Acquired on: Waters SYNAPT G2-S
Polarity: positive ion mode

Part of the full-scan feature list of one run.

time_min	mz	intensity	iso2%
13.62	603.461	2.9e2	-
13.65	898.482	3.1e2	-
13.65	739.518	2.9e2	-
13.69	384.234	3.6e2	-
13.69	355.260	3.1e2	-
13.69	483.370	2.8e2	-
13.72	590.484	3.4e2	-
13.72	403.322	3.1e2	-
13.72	838.650	2.8e2	-
13.72	763.525	2.6e2	-
13.75	405.359	3.6e2	-
13.75	803.611	3.5e2	-
13.81	686.546	3.5e2	-
13.81	399.358	3.0e2	-
13.84	571.462	3.6e2	-
13.84	165.992	3.5e2	-
13.84	393.298	3.4e2	-
13.84	98.962	3.3e2	-
13.84	926.700	3.0e2	-
13.84	817.579	2.8e2	-
13.88	941.696	3.5e2	-
13.91	625.485	3.3e2	-
14.03	935.562	3.1e2	-
14.03	670.560	2.9e2	-
14.07	913.747	3.4e2	-
14.10	831.502	3.4e2	-
14.10	846.530	3.3e2	-
14.10	413.265	3.0e2	-
14.10	523.400	2.6e2	-
14.13	314.278	3.5e2	-
14.13	869.508	3.4e2	-
14.13	888.735	3.3e2	-
14.13	338.339	3.1e2	-
14.17	254.211	3.6e2	-
14.17	549.415	3.1e2	-
14.17	747.497	3.0e2	-
14.17	803.606	3.0e2	-
14.17	939.688	2.9e2	-
14.17	850.495	2.7e2	-
14.17	98.962	2.6e2	-
14.20	124.087	3.4e2	-
14.26	811.603	3.6e2	-
14.29	906.768	3.6e2	-
14.29	657.518	3.6e2	-
14.29	947.797	3.5e2	-
14.29	787.597	3.3e2	-
14.29	805.581	2.9e2	-
14.29	483.371	2.7e2	-
14.29	932.780	2.6e2	-
14.33	710.591	3.5e2	-
14.33	698.591	3.5e2	-
14.33	946.778	3.0e2	-
14.33	797.541	2.9e2	-
14.36	805.536	3.2e2	-
14.36	900.520	2.9e2	-
14.45	584.471	3.1e2	-
